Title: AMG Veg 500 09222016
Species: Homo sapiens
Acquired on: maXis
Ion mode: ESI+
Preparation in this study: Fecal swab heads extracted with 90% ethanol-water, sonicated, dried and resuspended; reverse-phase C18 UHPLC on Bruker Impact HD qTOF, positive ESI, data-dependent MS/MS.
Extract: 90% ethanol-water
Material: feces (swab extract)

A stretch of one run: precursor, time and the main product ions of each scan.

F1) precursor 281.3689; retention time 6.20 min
81.105;1000
95.126;940
133.164;868
151.178;771
149.196;723
96.135;590
167.215;554
135.172;542
189.244;530
161.202;518
175.223;518
105.115;494
238.172;482
222.279;446
179.220;422
226.277;410
129.143;398
197.243;398
93.108;361
225.284;361
107.131;301
206.980;289

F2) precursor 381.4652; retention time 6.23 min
113.109;1000
118.138;531
95.089;492
81.069;220
87.082;194
95.127;169
93.108;128
81.106;116
109.149;105
121.152;102
135.175;102
119.137;96
207.262;88
107.133;75
121.119;64
159.189;57
105.092;54
181.199;51
137.153;49
167.179;48
79.086;48
123.134;47

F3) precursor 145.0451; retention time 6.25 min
122.020;1000
145.045;275
132.020;251
124.018;43
123.014;35

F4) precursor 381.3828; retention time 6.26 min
303.334;1000
113.084;970
95.070;619
321.348;460
304.340;279
87.062;277
81.087;277
247.297;184
239.253;163
225.231;149
285.318;145
121.127;126
81.051;121
95.105;112
103.060;110
322.350;100
123.143;92
118.111;90
105.092;89
83.103;88
131.113;84
167.142;82

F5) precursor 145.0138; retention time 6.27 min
121.992;1000
131.990;138
145.014;124
123.001;54
132.986;36

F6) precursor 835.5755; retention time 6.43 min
835.576;1000
833.558;106
311.295;60
312.299;46
831.624;18
551.305;15
313.302;11
133.086;11
89.061;9
832.625;8

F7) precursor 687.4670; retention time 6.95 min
687.466;1000
685.488;50
312.300;22
311.295;15
403.196;12
684.514;10
313.304;9
641.457;8

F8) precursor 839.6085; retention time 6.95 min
255.233;1000
171.139;985
256.237;203
199.170;153
227.202;142
172.143;129
835.540;75
339.327;34
836.542;31
299.259;27
837.547;23
303.223;22
215.164;21
95.085;20

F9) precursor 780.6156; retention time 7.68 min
780.619;1000
227.201;676
171.138;488
283.263;415
228.205;74
255.232;69
284.266;61
172.143;38
199.171;36
776.517;31
133.084;18
777.523;14
215.171;14
117.089;14

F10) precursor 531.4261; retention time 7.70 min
255.234;1000
171.139;812
227.201;663
199.170;524
172.141;106
256.237;88
200.176;82
228.204;69
257.239;32
83.085;23
109.100;22

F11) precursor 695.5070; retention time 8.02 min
695.506;1000
171.138;20
320.295;20
283.264;18
117.090;12
135.120;12
227.200;11
301.250;11
413.259;10
311.287;10
310.284;8
97.067;7
175.133;6
552.546;6
321.297;6
81.069;6
414.245;6
553.445;6
128.109;5

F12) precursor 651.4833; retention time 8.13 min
651.483;1000
509.466;17
648.477;15
283.262;11
93.069;11
227.204;10
649.460;10
147.119;9
355.266;8
286.148;8
462.297;8
369.226;7
109.100;7
171.138;7
301.247;7
311.299;7
510.449;7
370.231;6
188.111;6
191.089;6
305.173;6
240.145;6

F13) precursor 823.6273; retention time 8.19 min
227.202;1000
255.233;840
256.236;148
283.264;118
199.171;115
228.204;111
311.295;50
171.141;45
284.270;28

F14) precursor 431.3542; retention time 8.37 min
98.984;1000
431.356;682
167.070;328
151.074;259
429.374;217
165.093;148
191.107;142
207.103;93
221.118;88
165.055;75
116.995;63
235.130;60
137.062;56
177.094;54
289.220;47
95.086;46
175.108;45
178.067;45
173.095;43
347.266;43
123.078;42
293.283;41

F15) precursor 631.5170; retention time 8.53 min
255.234;1000
227.202;939
256.237;160
228.205;127
199.170;24

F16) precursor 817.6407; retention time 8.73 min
227.202;1000
309.280;832
813.607;472
814.610;471
310.285;174
228.206;139
815.614;103
385.347;78
98.984;44
311.287;22
386.351;21

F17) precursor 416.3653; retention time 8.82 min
151.076;1000
416.366;909
150.068;217
191.108;176
152.081;148
123.081;88
177.092;70
205.123;46
107.050;45
122.072;43
137.061;37
165.092;35
192.114;33
176.082;27
162.071;25
135.084;25
163.078;20
138.068;20

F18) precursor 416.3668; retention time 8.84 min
416.366;1000
151.076;829
191.107;127
152.082;116
150.068;114
177.093;58
123.080;54
205.124;32
122.072;27
121.066;21
135.079;20

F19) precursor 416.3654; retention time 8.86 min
416.366;1000
151.076;566
191.108;116
150.069;76
152.083;61
123.080;45
177.090;37
122.074;33
205.125;23
176.085;18
135.082;13
121.065;12

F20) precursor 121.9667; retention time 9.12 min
121.966;1000

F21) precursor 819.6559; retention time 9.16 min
227.202;1000
311.296;984
255.233;930
283.265;841
312.300;211
284.268;154
256.237;142
228.205;136
257.241;21
355.319;21
359.283;21

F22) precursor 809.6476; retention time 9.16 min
809.649;1000
283.265;26
284.268;20
805.691;9
312.308;9
311.294;6
357.295;6
669.465;6
806.692;6
522.367;6
554.401;5

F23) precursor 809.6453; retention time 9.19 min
809.646;1000
283.265;19
311.296;14
284.265;13
312.301;9
805.695;6
806.693;5

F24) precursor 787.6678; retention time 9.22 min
283.265;1000
311.296;970
312.299;250
284.270;199
785.589;134
255.233;40
313.299;38
285.267;20

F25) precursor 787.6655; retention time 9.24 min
283.265;1000
311.296;935
284.269;191
312.302;162
255.234;82
785.595;42

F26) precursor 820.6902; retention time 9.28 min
820.687;1000
818.674;487
309.278;470
255.237;436
227.202;224
311.298;123
256.238;95
816.611;63
310.285;62
299.273;58
656.611;58
312.303;57
541.407;45
283.266;40
228.201;39
817.039;39
161.135;38
89.058;36
175.020;36
817.582;34
387.315;31
595.369;31

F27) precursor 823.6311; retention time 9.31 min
823.630;1000
820.678;88
821.702;68
255.230;53
819.667;33
309.275;31
256.232;20
515.386;18
246.015;15
286.313;14
228.206;13
780.020;13
181.128;13
817.719;13
99.078;12
310.285;12
414.274;11
227.202;11
283.286;10
684.486;10
543.330;9
821.587;9

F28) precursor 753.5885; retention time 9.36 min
753.588;1000
709.381;155
710.386;87
711.383;86
712.383;30
219.094;23
147.122;20
693.350;18
713.407;16
487.198;16
694.357;14
695.343;14
87.055;14
409.230;13
473.151;12
471.148;12
489.157;12
317.041;11
331.147;11
750.644;10
271.081;9
284.273;9

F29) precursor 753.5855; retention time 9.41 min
753.587;1000
497.352;21
633.524;21
585.299;19
709.401;19
97.103;16
353.278;16
749.791;16
284.264;15
309.272;14
255.239;13
313.086;13
712.386;12
673.688;12
229.029;11
505.294;11
672.570;11
681.484;11
553.412;11
749.630;10
703.065;10
710.385;10

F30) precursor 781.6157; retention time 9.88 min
781.616;1000
283.263;26
284.269;20
777.674;10
525.371;9
778.652;8
255.231;8
285.268;8
666.972;8
779.361;6
706.168;6
86.096;6
777.821;5

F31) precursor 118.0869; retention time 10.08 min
118.088;1000
118.007;180
117.934;125
118.127;94

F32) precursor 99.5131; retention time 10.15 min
97.011;1000
96.011;672
87.005;524
93.000;76
88.004;63
82.996;30
94.025;28

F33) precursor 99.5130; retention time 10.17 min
96.009;1000
97.010;956
87.004;612
88.005;285
90.947;106
80.934;102
88.022;82
92.948;68
79.001;67
97.103;51
87.084;49
87.071;47
98.008;40
74.938;34
92.910;30

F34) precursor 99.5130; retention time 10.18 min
96.010;1000
97.011;981
87.005;879
98.009;78
88.003;64
89.950;45
93.955;41

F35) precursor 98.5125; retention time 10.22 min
96.010;1000
87.005;773
97.008;263
95.012;190
86.007;120
90.948;73
79.001;44
77.997;40
86.929;36
88.952;31
91.997;29

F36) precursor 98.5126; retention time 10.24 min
96.010;1000
87.005;617
95.013;134
86.007;93
97.009;86
77.999;44
87.074;28
88.005;23
95.118;21

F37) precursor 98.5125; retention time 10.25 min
96.010;1000
87.005;292
95.013;151
97.010;67
90.949;51
86.015;49
77.995;47
86.871;27
89.010;25

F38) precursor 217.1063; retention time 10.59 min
217.105;1000
146.963;179
113.960;151
153.943;134
145.967;119
193.985;119
175.942;114
118.983;99
169.958;99
205.954;99
148.979;94
151.937;94
159.966;88
207.061;80
135.012;77
198.895;74
208.905;71
116.982;65
177.019;54
198.186;54

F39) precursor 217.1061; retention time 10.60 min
217.108;1000
205.898;133
170.969;113
104.950;102
113.962;94
149.084;91
153.955;91
145.970;86
212.957;80
165.966;77
152.989;69
178.992;66
202.025;66
131.974;61
137.963;58
215.088;36
177.981;30
206.886;30

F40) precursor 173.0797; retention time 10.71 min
148.978;1000
173.081;731
155.976;610
102.948;507
149.977;404
150.015;390
149.941;354
150.974;269
130.966;260
84.937;229
144.979;202
149.029;166
140.960;157
125.965;152
153.955;148
143.975;144
84.964;139
159.986;139
122.016;135
156.972;135
109.958;121
133.921;121

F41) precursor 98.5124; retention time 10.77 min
96.009;1000
87.006;727
95.011;282
86.007;191
92.961;96

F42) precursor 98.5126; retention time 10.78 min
96.010;1000
87.005;711
90.945;431
95.994;255
96.104;176
88.008;125
88.951;117
90.982;46

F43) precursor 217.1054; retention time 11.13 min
217.106;1000
164.039;128
191.110;115
174.191;88
133.933;72

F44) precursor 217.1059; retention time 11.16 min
217.106;1000
174.182;159
211.922;157
111.044;104
153.938;97
151.944;95
198.190;90
215.086;88
144.983;83
155.976;78
108.959;76
150.982;71
206.011;67
102.950;62
157.975;62

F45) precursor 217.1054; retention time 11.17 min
217.106;1000
92.901;230
125.971;193
139.073;138
132.934;130
144.986;123
149.958;123
169.950;119
193.990;119
97.067;108
131.972;108
175.019;108
185.883;108
204.943;108
126.984;100
135.949;97
199.084;97
133.929;74
147.959;59

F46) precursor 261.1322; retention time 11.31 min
261.135;1000
249.226;170
203.047;163
219.091;151
107.962;148
205.933;125
219.937;125
112.088;117
244.902;106
172.113;95
188.978;49

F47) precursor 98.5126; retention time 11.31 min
96.009;1000
87.004;308
86.004;150
88.952;111
90.947;93

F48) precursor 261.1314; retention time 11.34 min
261.131;1000
219.026;106
254.894;87
118.942;85
209.009;74
179.148;67
231.896;63
236.882;52
238.050;52
247.016;50
157.000;43
246.831;43

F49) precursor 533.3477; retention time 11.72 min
533.348;1000
365.161;580
366.166;111
531.343;99
133.104;72
531.391;68
531.476;45
284.219;37
178.118;32
419.234;32
111.116;31
149.138;31
381.183;31
93.070;29
146.108;29
165.091;29
175.151;29
261.259;29
295.830;29
219.168;28
243.220;28
200.157;26

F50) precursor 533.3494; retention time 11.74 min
533.348;1000
365.162;556
531.347;109
531.385;97
366.164;58
363.184;26
147.125;25
146.109;24
89.060;23
93.101;23
103.034;23
114.138;23
77.039;22
121.101;21
192.128;21
513.389;21
515.361;21
108.081;20
81.071;20
111.114;20
178.084;18
509.678;18

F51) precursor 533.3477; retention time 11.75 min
533.349;1000
365.160;633
531.382;199
149.131;64
366.172;55
282.278;50
93.069;48
530.320;48
81.069;47
107.087;45
355.365;44
231.015;42
165.056;38
279.323;38
292.907;36
329.256;36
133.085;35
359.222;35
81.031;34
113.136;34
77.040;31
320.295;31

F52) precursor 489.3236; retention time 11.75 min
489.322;1000
321.134;639
487.308;151
487.360;142
323.128;70
322.133;59
133.067;58
347.320;50
386.035;47
444.207;42
173.093;40
184.107;38
210.115;37
466.835;35
385.817;34
243.114;33
135.122;32
144.083;30
150.132;29
118.067;28
259.000;27
161.132;25

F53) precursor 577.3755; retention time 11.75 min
577.377;1000
575.417;486
409.189;485
177.115;94
575.363;94
93.066;77
200.097;69
331.170;66
81.076;62
573.423;58
119.081;47
94.073;46
354.235;46
575.087;46
195.122;44
240.281;44
150.135;43
227.134;43
253.167;43
221.155;41
240.984;41
410.186;40

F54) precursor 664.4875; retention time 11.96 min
523.473;1000
524.476;419
282.279;114
109.101;83
299.258;66
81.072;65
525.477;62
494.492;61
498.241;55
495.490;53
497.226;46
123.117;45
661.466;42
268.259;41
264.271;40
85.100;37
662.486;37
207.217;36
361.283;34
579.383;34
293.091;31
200.104;30

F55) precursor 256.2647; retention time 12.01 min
256.266;1000
81.069;119
85.100;109
152.083;109
213.920;63
254.250;53

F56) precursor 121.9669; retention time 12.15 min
121.966;1000
121.089;149

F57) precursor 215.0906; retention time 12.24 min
215.088;1000
113.018;107
129.072;107
155.092;107
204.062;44

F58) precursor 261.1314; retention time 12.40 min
261.130;1000
231.894;133
188.951;119
259.108;104
219.877;79

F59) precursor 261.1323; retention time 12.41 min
261.133;1000
226.896;180
259.116;114
175.912;96
96.082;86
237.910;86
254.901;84
205.046;74
212.098;63
166.058;53
148.101;43

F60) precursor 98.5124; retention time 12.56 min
87.004;1000
96.009;575
95.014;253
86.005;158
88.956;66
88.005;64
96.116;33

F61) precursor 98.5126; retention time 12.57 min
96.009;1000
87.004;834
97.010;149
86.007;112
95.011;54

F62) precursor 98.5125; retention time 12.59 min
96.010;1000
87.005;864
95.012;264
97.009;226
86.007;127
94.980;34
96.955;31
90.946;28
88.006;27

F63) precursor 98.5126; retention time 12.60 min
96.010;1000
87.004;513
97.011;189
86.008;105
95.010;105
88.004;68
77.999;58
87.878;28
95.981;24
86.946;23

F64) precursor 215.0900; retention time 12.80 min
215.091;1000
84.963;272
149.943;219
151.940;219
174.992;169
202.932;146
162.006;116
174.905;116
192.960;116
85.960;113
99.079;86

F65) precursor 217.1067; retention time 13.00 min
217.103;1000
138.989;147
146.966;142
129.970;124
125.967;97
90.949;94
135.946;80
136.944;74
113.961;71
115.975;65
153.959;47
